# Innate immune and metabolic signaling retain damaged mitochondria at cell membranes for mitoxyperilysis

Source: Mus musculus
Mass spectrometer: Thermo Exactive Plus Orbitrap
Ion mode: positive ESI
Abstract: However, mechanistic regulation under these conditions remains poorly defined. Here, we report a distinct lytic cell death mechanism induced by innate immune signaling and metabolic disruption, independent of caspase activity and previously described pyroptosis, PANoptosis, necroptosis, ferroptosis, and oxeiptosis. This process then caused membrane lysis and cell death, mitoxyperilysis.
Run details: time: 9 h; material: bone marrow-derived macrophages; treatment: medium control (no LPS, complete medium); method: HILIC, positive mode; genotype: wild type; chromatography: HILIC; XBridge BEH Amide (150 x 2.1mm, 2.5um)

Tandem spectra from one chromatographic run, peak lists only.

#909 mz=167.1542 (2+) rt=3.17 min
70.0652, 2%
96.0808, 2%
98.0965, 1%
112.1121, 4%
122.0965, 20%
124.1122, 8%
125.0822, 37%
125.1074, 3%
126.1278, 1%
138.1152, 1%
139.1231, 2%
150.1280, 1%
167.1543, 100%

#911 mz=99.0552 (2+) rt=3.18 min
53.0389, 1%
53.3370, 1%
54.0342, 1%
55.0375, 3%
56.0498, 4%
57.0450, 22%
58.0291, 43%
58.0528, 4%
58.0654, 2%
59.0606, 1%
67.1444, 1%
71.0492, 2%
71.0604, 2%
72.0445, 24%
75.1376, 1%
78.2620, 1%
81.0448, 1%
81.0699, 2%
82.0481, 14%
82.0650, 3%
99.0553, 100%
109.7773, 1%

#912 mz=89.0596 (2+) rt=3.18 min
51.2892, 2%
51.9281, 2%
53.0123, 2%
56.8670, 2%
58.0027, 3%
71.0144, 2%
71.0685, 5%
72.0445, 25%
72.0808, 29%
72.8629, 3%
77.7357, 2%
89.0597, 100%

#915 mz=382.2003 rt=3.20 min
74.0965, 100%

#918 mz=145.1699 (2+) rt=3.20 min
57.0702, 2%
58.0654, 60%
62.9293, 4%
72.0808, 5%
89.0597, 2%
100.1121, 100%
103.9554, 1%
121.9662, 28%
145.1700, 19%

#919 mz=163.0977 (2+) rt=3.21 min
54.0342, 100%
55.0545, 4%
57.0702, 10%
68.9972, 3%
81.0448, 68%
82.0526, 3%
89.0597, 9%
91.0543, 3%
95.0492, 4%
98.0714, 1%
107.0702, 1%
121.0285, 18%
122.0476, 2%
122.0714, 56%
123.0791, 3%
136.0871, 3%
140.0820, 5%
163.0979, 27%

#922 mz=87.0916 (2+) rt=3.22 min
59.0607, 3%
70.0652, 39%
87.0917, 100%

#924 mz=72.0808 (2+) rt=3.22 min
54.0342, 1%
55.0420, 3%
55.0546, 6%
57.0576, 2%
72.0808, 100%

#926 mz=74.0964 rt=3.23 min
74.0965, 100%

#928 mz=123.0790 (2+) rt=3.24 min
82.0526, 100%
123.0791, 5%

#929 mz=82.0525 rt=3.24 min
54.0342, 29%
55.0375, 100%
67.0547, 8%
82.0526, 93%

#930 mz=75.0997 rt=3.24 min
75.0998, 100%

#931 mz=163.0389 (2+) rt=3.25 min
54.0342, 39%
55.0545, 2%
57.0702, 5%
68.9972, 2%
81.0448, 29%
82.0525, 2%
89.0597, 5%
91.0542, 2%
91.6228, 2%
95.0491, 2%
101.0961, 1%
107.0701, 1%
119.0489, 1%
121.0284, 9%
122.0713, 24%
123.0791, 2%
136.0871, 2%
140.0819, 2%
163.0390, 100%

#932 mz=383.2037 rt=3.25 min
74.0965, 100%
75.0998, 21%

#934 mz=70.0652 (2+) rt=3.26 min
53.0389, 1%
55.0420, 4%
68.0496, 6%
70.0652, 100%

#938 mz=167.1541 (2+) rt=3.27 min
70.0652, 3%
94.0652, 1%
96.0807, 2%
98.0965, 1%
112.1121, 3%
122.0964, 18%
124.1121, 8%
125.0822, 44%
125.1074, 3%
126.1277, 1%
139.1231, 2%
150.1279, 1%
167.1543, 100%

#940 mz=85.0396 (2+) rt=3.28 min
68.0496, 1%
85.0396, 100%

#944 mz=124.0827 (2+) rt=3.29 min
82.0526, 27%
83.0240, 23%
83.0560, 47%
83.0603, 100%

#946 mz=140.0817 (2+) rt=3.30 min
57.0450, 5%
58.0290, 100%
70.0652, 1%
71.0604, 1%
72.0808, 3%
81.0209, 6%
98.0713, 33%
98.0965, 2%
99.0553, 41%
112.0950, 1%
122.0713, 16%
140.0819, 30%

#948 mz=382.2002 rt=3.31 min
74.0965, 100%

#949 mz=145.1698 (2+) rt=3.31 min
57.0702, 1%
58.0654, 59%
62.9293, 4%
72.0808, 6%
89.0597, 2%
100.1121, 100%
103.9555, 1%
121.9662, 30%
145.1700, 17%

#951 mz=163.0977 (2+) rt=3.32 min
54.0342, 100%
55.0545, 5%
57.0702, 14%
81.0448, 69%
82.0525, 2%
89.0597, 8%
91.0542, 2%
91.6214, 3%
95.0491, 2%
95.0602, 1%
97.6023, 1%
98.2756, 1%
101.0959, 1%
107.0702, 1%
121.0284, 14%
122.0713, 54%
123.0791, 3%
136.0874, 1%
140.0819, 3%
150.3137, 1%
150.5631, 1%
163.0979, 28%

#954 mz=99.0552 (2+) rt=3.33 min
54.0341, 2%
55.0374, 2%
56.0498, 15%
56.7698, 1%
57.0451, 19%
58.0290, 28%
58.0528, 2%
58.0654, 5%
62.6635, 1%
70.0652, 2%
71.0604, 8%
71.0685, 1%
72.0444, 23%
81.0447, 2%
81.0698, 2%
82.0481, 14%
82.0652, 11%
89.4469, 1%
99.0553, 100%
104.6615, 1%
113.9825, 1%
118.4564, 1%

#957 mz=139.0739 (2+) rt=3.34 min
57.0212, 20%
58.0291, 10%
68.9972, 8%
70.0652, 32%
81.0699, 12%
84.0808, 14%
94.0652, 11%
96.0807, 31%
97.0761, 96%
98.0475, 95%
98.0964, 100%
110.0838, 14%
111.0917, 98%
122.0964, 20%
124.0996, 10%
139.0742, 18%

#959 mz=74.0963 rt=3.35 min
74.0964, 100%

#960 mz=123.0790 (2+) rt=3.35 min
82.0525, 100%
123.0791, 6%

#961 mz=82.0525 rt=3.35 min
54.0342, 21%
55.0375, 89%
76.9611, 17%
78.0163, 21%
82.0525, 100%

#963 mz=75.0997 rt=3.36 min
75.0998, 100%

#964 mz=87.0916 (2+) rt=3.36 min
59.0606, 3%
70.0652, 40%
87.0917, 100%

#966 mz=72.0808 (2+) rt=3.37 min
54.0342, 1%
55.0420, 2%
55.0546, 5%
57.0576, 2%
72.0808, 100%

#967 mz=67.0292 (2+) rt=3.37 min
67.0292, 100%
67.0543, 1%

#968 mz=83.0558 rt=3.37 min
55.0546, 18%
56.0134, 4%
56.0498, 100%

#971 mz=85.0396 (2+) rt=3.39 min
68.0496, 1%
85.0397, 100%

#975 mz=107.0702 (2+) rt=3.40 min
66.0340, 100%
79.0542, 1%
80.0495, 3%
89.0597, 19%
91.0543, 3%
91.6209, 1%
91.6233, 1%
105.0699, 1%

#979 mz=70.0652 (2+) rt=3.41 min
53.0389, 1%
55.0420, 5%
68.0496, 6%
70.0652, 100%

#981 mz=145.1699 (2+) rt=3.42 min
57.0702, 1%
58.0654, 58%
62.9293, 5%
72.0808, 5%
89.0597, 2%
100.1121, 100%
103.9555, 2%
121.9662, 33%
145.1700, 17%

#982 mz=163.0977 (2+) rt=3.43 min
54.0342, 100%
55.0546, 2%
57.0702, 14%
81.0448, 70%
82.0527, 2%
83.0856, 1%
89.0598, 11%
95.0604, 2%
101.0962, 2%
121.0285, 2%
122.0713, 61%
123.0790, 2%
126.3015, 1%
136.0873, 2%
140.0821, 4%
163.0979, 30%

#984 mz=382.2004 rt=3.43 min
74.0965, 100%

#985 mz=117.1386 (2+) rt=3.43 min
55.0546, 2%
58.0655, 87%
72.0445, 3%
72.0809, 50%
73.0842, 14%
75.0554, 5%
99.0997, 2%
100.1121, 100%
117.1387, 37%

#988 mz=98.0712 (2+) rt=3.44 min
54.0342, 18%
55.0545, 2%
56.0372, 3%
56.0498, 6%
57.0212, 4%
57.0450, 25%
69.0573, 1%
70.0652, 9%
71.0604, 4%
79.0542, 1%
81.0447, 68%
81.0698, 2%
98.0712, 100%

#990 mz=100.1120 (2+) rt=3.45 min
55.0420, 1%
55.0546, 9%
56.0498, 2%
57.0450, 3%
58.0528, 17%
58.0654, 100%
59.0606, 3%
71.0730, 2%
72.0445, 1%
72.0682, 21%
72.0808, 14%
83.0240, 4%
83.0603, 2%
83.0856, 2%
85.0397, 1%
100.1121, 95%

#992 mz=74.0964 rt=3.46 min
74.0965, 100%

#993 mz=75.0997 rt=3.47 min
75.0554, 1%
75.0998, 100%

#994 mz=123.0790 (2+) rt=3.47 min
82.0526, 100%
123.0791, 6%

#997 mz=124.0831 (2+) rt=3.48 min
82.0525, 1%
83.0239, 1%
83.0560, 3%
83.0603, 5%
124.0870, 100%

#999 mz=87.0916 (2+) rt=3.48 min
59.0494, 1%
59.0607, 4%
70.0652, 41%
87.0917, 100%

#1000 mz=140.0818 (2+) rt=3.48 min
56.0498, 1%
57.0451, 7%
58.0291, 100%
70.0652, 2%
71.0605, 1%
72.0808, 3%
81.0210, 12%
98.0713, 38%
98.0966, 2%
99.0314, 1%
99.0553, 40%
99.1000, 1%
122.0713, 19%
140.0820, 31%

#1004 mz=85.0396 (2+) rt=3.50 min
85.0397, 100%
91.6230, 2%

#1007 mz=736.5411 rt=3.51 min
74.0964, 100%

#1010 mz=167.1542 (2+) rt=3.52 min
70.0652, 2%
96.0809, 2%
98.0965, 1%
112.1121, 3%
122.0965, 18%
124.1122, 7%
125.0823, 46%
125.1075, 3%
126.1277, 1%
139.1232, 2%
150.1277, 1%
167.1544, 100%

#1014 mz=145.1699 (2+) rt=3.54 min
57.0702, 4%
58.0654, 60%
62.9293, 4%
72.0809, 5%
89.0597, 4%
100.1121, 100%
103.9556, 1%
121.9662, 26%
145.1700, 17%

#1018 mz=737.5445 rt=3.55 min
74.0964, 100%
75.0998, 9%

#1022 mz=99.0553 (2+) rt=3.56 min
54.0342, 2%
55.0375, 3%
56.0372, 1%
56.0499, 5%
57.0451, 23%
57.0576, 4%
58.0291, 40%
58.0529, 6%
58.0654, 3%
59.0606, 2%
70.0652, 1%
71.0492, 2%
71.0604, 3%
72.0445, 27%
79.0542, 2%
81.0447, 2%
81.0699, 5%
82.0418, 2%
82.0481, 14%
82.0651, 2%
84.0556, 2%
99.0553, 100%

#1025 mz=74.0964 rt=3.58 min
74.0965, 100%

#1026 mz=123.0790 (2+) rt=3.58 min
82.0526, 100%
123.0792, 4%

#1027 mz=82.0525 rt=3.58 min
51.0104, 18%
55.0375, 100%
67.9194, 20%
82.0527, 79%

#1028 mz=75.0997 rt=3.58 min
75.0998, 100%

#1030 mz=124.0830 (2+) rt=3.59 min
73.8158, 17%
82.0525, 20%
83.0241, 30%
83.0562, 27%
83.0604, 100%

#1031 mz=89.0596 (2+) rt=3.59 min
61.7169, 4%
65.1266, 3%
68.1691, 4%
71.0685, 7%
72.0445, 21%
72.0808, 10%
76.8556, 4%
89.0597, 100%

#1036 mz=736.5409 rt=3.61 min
74.0964, 100%

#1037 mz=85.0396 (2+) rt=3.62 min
85.0396, 100%
91.6230, 1%

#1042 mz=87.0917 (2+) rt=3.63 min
59.0606, 3%
59.0687, 1%
70.0652, 40%
87.0917, 100%

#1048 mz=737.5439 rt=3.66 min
74.0964, 100%
75.0998, 10%
